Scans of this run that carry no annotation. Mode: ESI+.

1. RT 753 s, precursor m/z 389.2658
289.152 100
387.242 91
156.122 66
221.121 64
275.160 60
295.183 57
331.752 57
271.155 56
178.984 55
261.112 55
279.121 54
195.156 52
136.112 50
160.974 50
226.121 50
253.993 50
372.125 49
130.122 48
215.098 48
252.985 48
340.749 46
231.174 45

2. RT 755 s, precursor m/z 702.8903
226.952 100
362.929 50
699.982 18
227.960 15
158.963 13
228.953 13
430.915 12
370.023 11
429.292 11
294.943 11
352.897 10
392.238 10
498.906 10
319.255 10
403.317 10
123.047 10
361.283 10
661.179 10
651.394 9
700.699 9
303.162 9
359.030 9

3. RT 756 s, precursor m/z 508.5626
505.333 100
506.345 75
505.342 66
158.972 57
284.290 55
255.285 54
257.271 46
254.283 45
267.122 38
425.346 37
163.152 36
321.264 35
323.190 35
256.260 34
478.766 33
263.161 32
372.159 32
439.355 32
237.099 32
256.210 32
293.165 32
445.530 32

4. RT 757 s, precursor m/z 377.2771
375.238 100
209.120 65
177.050 55
222.145 54
245.131 54
333.210 54
189.099 51
192.782 49
235.133 49
253.145 49
107.966 47
137.095 46
261.143 45
263.057 45
292.153 45
232.100 44
210.920 43
241.113 43
375.212 43
377.273 42
375.296 41
243.060 40

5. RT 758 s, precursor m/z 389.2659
387.235 100
277.154 69
317.158 61
140.041 57
174.102 55
387.295 52
268.004 51
276.963 51
287.141 51
282.315 48
329.205 48
314.170 47
331.222 47
162.061 46
342.319 46
151.141 45
178.990 45
278.170 45
188.980 44
319.231 44
361.149 44
109.103 43

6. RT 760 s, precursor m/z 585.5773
226.950 100
527.358 43
583.537 42
158.964 38
583.888 35
583.383 34
243.940 29
582.527 26
552.848 25
117.867 25
345.121 25
451.254 24
398.068 24
242.932 23
319.186 23
452.308 23
193.096 22
320.229 22
517.455 22
200.951 21
261.106 21
275.115 21

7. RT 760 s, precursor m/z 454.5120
452.259 100
127.079 48
389.250 48
383.218 45
177.094 44
343.130 43
371.197 43
282.319 42
451.179 42
305.159 41
321.161 41
243.071 41
253.134 41
232.098 40
200.204 39
261.023 39
225.075 38
244.862 38
226.142 37
228.170 37
309.206 37
436.491 37

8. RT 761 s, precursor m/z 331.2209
255.037 100
159.081 96
164.887 76
196.027 72
275.165 72
302.169 72
263.123 70
287.125 67
241.268 65
107.914 63
247.106 57
68.925 54
136.836 54
273.164 54
329.162 54
259.154 46
119.085 43
137.073 35
137.089 35
284.268 35
137.145 31
137.036 30

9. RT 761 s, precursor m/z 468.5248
466.501 100
172.114 80
254.278 78
429.275 50
406.213 39
135.146 38
426.017 38
465.279 37
193.212 36
466.569 36
141.094 36
215.125 35
399.104 35
335.175 32
351.181 32
169.061 31
223.091 31
233.118 31
286.036 31
320.784 31
158.963 30
207.132 30

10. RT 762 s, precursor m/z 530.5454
496.323 100
158.959 78
528.336 77
471.371 73
443.355 72
333.282 71
528.443 67
527.425 66
527.931 59
223.095 56
405.273 55
331.229 52
429.188 52
497.808 50
167.026 49
193.164 49
226.945 48
277.224 48
427.289 48
363.266 47
471.337 47
207.182 46

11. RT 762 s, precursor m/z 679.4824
607.387 100
362.917 73
677.758 72
226.949 66
663.455 65
609.380 63
677.491 62
239.222 59
677.436 58
270.966 51
577.346 51
375.243 50
216.918 49
299.892 49
451.253 49
336.265 48
339.994 48
347.073 48
391.225 48
480.324 48
611.372 48
181.077 47

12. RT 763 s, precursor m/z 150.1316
134.092 100
135.103 50
91.048 43
103.939 41
120.083 39
121.092 38
119.060 34
107.055 33
109.084 32
131.067 29
133.073 29

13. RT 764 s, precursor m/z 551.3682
282.313 100
492.554 49
493.559 49
254.289 45
549.284 44
483.298 40
268.301 38
548.335 38
484.281 37
464.516 36
548.445 35
223.150 32
549.304 32
203.225 31
123.045 29
455.491 29
483.520 29
549.356 29
282.285 29
332.281 28
379.215 28
548.852 28

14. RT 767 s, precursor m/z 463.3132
461.272 100
461.312 74
444.345 45
389.250 42
461.364 42
173.801 42
333.172 38
271.325 37
351.162 35
405.219 35
233.888 34
251.121 33
368.326 33
277.176 32
295.146 32
279.128 31
237.107 31
390.256 31
403.302 30
267.116 29
460.346 29
377.342 28

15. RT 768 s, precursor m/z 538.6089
536.612 100
286.316 37
282.319 32
492.540 30
535.604 28
128.955 26
367.227 26
495.253 25
254.282 24
151.117 23
138.105 23
114.090 23
227.263 22
497.271 22
373.247 21
193.087 21
279.121 20
479.255 20
536.410 20
284.299 20
415.322 20
178.981 19

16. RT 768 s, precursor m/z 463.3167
461.271 100
403.308 84
461.214 78
461.342 75
226.952 69
251.124 65
461.228 56
349.296 53
337.849 46
102.091 45
297.197 45
121.065 44
294.134 44
460.420 44
461.433 44
188.066 43
223.088 43
275.155 43
333.164 43
351.229 43
377.233 43
235.125 41

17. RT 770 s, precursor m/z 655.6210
226.950 100
653.405 85
451.257 77
150.126 61
653.515 50
515.392 49
653.577 48
237.113 46
492.557 44
451.377 40
455.242 40
585.546 39
452.257 36
412.027 35
509.315 35
541.650 35
332.112 34
403.230 34
596.424 34
624.427 34
634.900 34
291.233 33

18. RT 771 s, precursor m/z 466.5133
464.306 100
463.295 54
251.123 40
296.161 38
254.286 34
450.496 34
464.508 31
393.220 27
306.167 26
305.147 25
464.386 24
230.161 23
230.256 23
247.133 23
277.128 23
358.268 22
245.082 22
249.112 21
375.325 21
219.133 21
295.271 21
196.104 20

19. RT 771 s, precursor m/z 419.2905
417.290 100
417.267 87
249.112 83
285.067 78
349.217 78
364.268 57
417.246 54
363.225 51
372.300 51
154.089 50
293.134 50
155.067 46
159.973 44
329.203 43
359.235 43
188.078 42
263.103 42
361.225 42
177.162 41
375.194 41
159.088 40
217.081 40

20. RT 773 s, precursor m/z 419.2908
417.245 100
233.116 78
417.298 78
295.129 48
123.095 44
384.662 41
221.122 41
263.092 41
349.223 41
237.110 40
359.216 40
361.294 39
331.297 38
345.197 37
347.254 37
123.038 37
265.142 37
334.180 37
305.170 36
322.147 36
371.240 36
231.090 35

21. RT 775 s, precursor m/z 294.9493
158.962 100
233.123 65
293.175 65
293.126 64
238.112 53
221.120 52
274.975 50
227.955 47
160.132 42
236.132 42
195.110 40
207.131 39
193.083 39
90.976 37
237.115 36
293.201 36
198.085 35
279.159 35
226.948 34
181.085 33
137.105 32
142.119 32

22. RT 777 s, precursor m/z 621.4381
226.953 100
509.541 94
508.545 84
619.390 81
123.040 60
618.464 59
97.069 48
586.372 45
430.904 43
329.170 42
544.401 42
291.170 41
216.923 40
442.132 39
375.192 38
461.417 38
114.090 37
216.031 37
281.094 37
259.213 37
431.255 37
171.101 36

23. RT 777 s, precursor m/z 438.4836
264.171 100
185.107 93
307.148 93
109.098 86
137.062 86
123.082 83
136.048 83
207.061 83
359.371 79
269.207 78
107.966 76
163.079 76
165.998 74
242.243 74
369.189 74
436.301 74
378.221 72
109.066 71
123.046 71
370.159 71
155.013 69
371.159 69

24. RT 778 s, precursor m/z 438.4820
186.180 100
317.152 63
127.113 60
372.160 58
417.287 58
211.101 57
172.172 56
107.076 55
233.112 55
214.219 54
302.176 54
277.149 52
228.239 50
301.215 50
435.231 49
109.104 48
123.084 48
136.112 48
149.135 48
164.920 48
185.118 48
193.082 48

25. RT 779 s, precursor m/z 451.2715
449.259 100
448.303 86
449.298 83
182.193 72
446.980 65
245.073 60
259.291 60
109.097 59
135.039 56
441.426 55
345.193 53
265.131 52
339.159 52
388.208 52
106.950 51
151.149 51
185.049 51
131.086 50
203.092 50
270.954 50
314.787 50
385.178 49

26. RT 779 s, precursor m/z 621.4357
216.921 100
226.949 92
508.542 90
619.396 81
619.525 58
158.962 51
619.349 43
509.539 42
619.897 37
162.848 35
308.344 35
182.159 34
554.471 33
311.296 32
317.140 32
485.154 32
217.944 31
578.410 31
561.443 30
399.234 30
315.158 29
421.220 29

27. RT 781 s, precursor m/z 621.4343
216.922 100
226.949 100
619.364 51
123.077 41
619.399 41
342.227 33
508.542 30
281.126 30
508.587 30
130.163 29
483.154 29
147.042 28
324.004 28
567.421 27
158.964 26
303.291 26
520.547 26
322.233 25
227.951 25
284.923 25
404.951 25
554.332 25

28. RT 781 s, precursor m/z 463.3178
461.282 100
461.357 73
226.948 44
347.153 43
125.101 42
403.312 41
158.965 37
251.941 37
228.229 35
385.184 35
172.118 35
461.183 35
127.075 34
223.094 34
135.002 33
249.119 33
426.350 33
207.100 32
377.272 32
405.316 32
199.088 31
217.009 31

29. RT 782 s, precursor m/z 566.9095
226.950 100
158.963 43
565.333 12
564.375 12
254.283 8
282.316 8
563.381 8
458.916 7
530.538 7
82.062 7
283.319 6
501.299 6
65.911 6
116.054 6
149.071 6
565.381 6
222.941 6
533.337 6
229.093 5
397.129 5
281.088 5
352.901 5

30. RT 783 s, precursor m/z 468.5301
244.260 100
466.492 93
466.260 83
254.282 56
450.497 51
466.528 48
240.261 46
116.048 42
272.302 40
138.109 38
286.058 36
172.110 34
285.103 32
466.416 32
266.143 32
351.175 31
404.284 30
165.047 29
235.133 29
259.273 29
268.300 29
394.440 29

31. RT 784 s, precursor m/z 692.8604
226.949 100
227.953 27
185.108 19
422.876 16
135.002 14
228.954 14
627.341 14
210.086 13
308.183 13
345.170 13
265.205 13
277.128 13
165.088 13
199.092 13
216.927 13
234.124 13
281.195 13
354.891 13
252.968 12
283.151 12
286.307 12
420.871 12

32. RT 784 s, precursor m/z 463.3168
158.962 100
461.306 89
461.373 81
235.127 79
295.175 75
349.291 73
350.173 72
134.972 65
197.109 65
277.088 65
242.282 64
249.174 64
179.154 63
265.127 61
317.214 61
331.291 61
461.276 61
401.312 60
161.132 57
237.115 57
123.114 56
134.997 56

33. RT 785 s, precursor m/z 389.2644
330.243 100
123.038 90
157.049 85
319.190 85
219.854 83
249.063 83
144.086 81
145.015 81
287.169 81
319.154 81
230.165 79
303.150 73
121.081 71
191.057 71
320.201 69
347.202 69
349.077 69
189.087 67
281.137 67
331.270 65
90.079 63
121.059 63

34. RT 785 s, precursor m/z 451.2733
158.963 100
449.263 92
448.277 77
449.302 76
325.137 68
307.184 65
209.073 63
245.059 62
381.207 58
179.027 56
190.989 56
347.291 56
448.284 56
391.184 54
188.981 53
204.975 51
391.271 51
123.040 49
109.100 48
205.118 48
321.175 48
449.405 48

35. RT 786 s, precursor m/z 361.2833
158.965 100
226.953 56
90.976 42
115.096 34
244.106 32
305.218 32
251.128 31
295.105 30
48.077 29
135.037 28
178.985 28
227.027 26
359.208 26
232.168 25
229.851 25
303.151 24
256.158 23
288.145 23
334.176 22
207.106 21
345.169 20
332.181 19

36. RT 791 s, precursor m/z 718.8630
242.927 100
226.952 70
362.928 34
308.888 28
378.933 24
451.254 23
295.086 21
716.440 20
150.035 20
236.920 20
166.090 19
228.954 19
233.118 19
378.896 19
468.196 19
545.265 19
368.892 18
343.075 17
558.417 17
226.990 17
517.256 17
498.894 17

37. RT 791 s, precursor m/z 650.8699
242.925 100
451.251 40
226.947 39
337.319 22
313.036 20
353.116 20
629.425 20
158.965 19
170.129 18
433.228 18
236.899 18
261.908 18
304.892 18
337.238 18
389.073 18
579.207 18
117.101 17
430.895 17
256.961 17
577.881 17
175.134 16
244.912 16

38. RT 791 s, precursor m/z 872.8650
226.949 100
430.915 68
522.609 49
159.139 41
362.934 41
807.188 39
603.190 38
804.817 38
718.839 37
365.144 36
838.841 36
365.203 35
363.172 34
462.880 34
567.877 34
312.138 33
435.161 33
649.192 33
780.709 33
414.151 32
669.831 32
770.860 32

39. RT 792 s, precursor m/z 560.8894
288.923 100
226.950 22
559.317 20
424.892 17
477.268 16
558.549 16
378.863 13
559.358 13
133.086 13
289.928 12
459.290 11
290.926 11
356.904 11
268.093 10
272.951 10
327.075 10
238.937 10
473.301 10
243.047 10
280.907 10
357.878 10
518.828 10

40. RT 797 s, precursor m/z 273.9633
158.927 100
135.102 47
176.935 45
180.903 45
112.926 44
181.093 37
194.952 37
135.030 36
184.108 36
272.197 36
178.938 35
194.911 35
215.916 35
186.126 34
165.918 34
121.104 32
158.884 32
163.975 32
190.944 32
252.877 32
226.968 31
185.892 28

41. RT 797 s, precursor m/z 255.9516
186.920 100
232.923 68
214.914 37
158.924 36
204.930 34
225.167 31
174.920 30
197.937 29
178.992 28
195.910 28
201.919 28
140.915 27
187.020 27
214.025 27
130.949 26
193.125 26
224.865 26
155.106 25
211.062 25
234.929 25
170.930 24
188.925 24

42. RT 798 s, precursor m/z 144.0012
121.965 100
103.956 71
104.009 45
105.953 42
84.932 39
101.948 35
116.927 34
132.959 32
49.996 28
131.962 26

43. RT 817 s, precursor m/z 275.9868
234.947 100
198.929 96
216.940 81
213.923 76
165.896 70
134.940 59
140.006 54
178.923 51
209.951 48
199.934 47
182.936 46
236.969 46
176.136 45
183.914 45
175.075 43
177.910 43
211.925 43
244.911 41
116.932 40
268.868 39
252.958 38
136.923 37

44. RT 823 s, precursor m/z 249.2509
135.058 100
136.057 53
228.922 51
123.960 47
144.967 45
167.919 45
192.954 45
185.929 44
162.138 43
204.881 42
138.930 41
147.910 41
163.937 40
171.927 39
121.056 38
166.925 38
174.969 37
197.910 37
149.906 36
180.944 36
184.969 35
208.949 34

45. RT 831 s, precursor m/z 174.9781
138.948 100
174.976 62
156.959 49
96.953 45
146.972 41
145.072 34
106.989 32
152.950 32
158.970 29
120.951 26
122.949 26
118.926 24
156.970 24
154.899 19
157.081 14
99.099 6

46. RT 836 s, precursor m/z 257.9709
198.927 100
154.931 65
233.869 47
136.916 44
218.931 44
254.952 41
183.955 38
210.890 38
146.991 37
216.924 37
131.933 36
183.920 36
200.914 36
200.937 36
218.951 35
252.956 35
248.937 33
138.974 32
172.941 32
202.903 32
233.973 32
157.044 31

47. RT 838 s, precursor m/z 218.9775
176.929 100
144.962 41
140.908 34
172.942 31
195.941 30
134.938 29
141.913 28
156.889 28
120.947 27
107.028 27
168.975 26
179.984 26
203.839 24
136.919 21
157.933 20
160.064 5

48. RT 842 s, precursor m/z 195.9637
174.974 100
156.966 75
176.982 38
120.949 35
126.949 33
133.097 33
136.973 33
130.933 32
134.935 29
140.914 29
161.996 29
136.931 27
140.964 27
138.945 26
134.991 25
136.958 16

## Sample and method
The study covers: Acropora, Porites
Instrument: maXis
This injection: material: coral or algae tissue disc; method: maXis qTOF positive mode; extract: 70% methanol; transect sample: C; setting: Flint island
Title: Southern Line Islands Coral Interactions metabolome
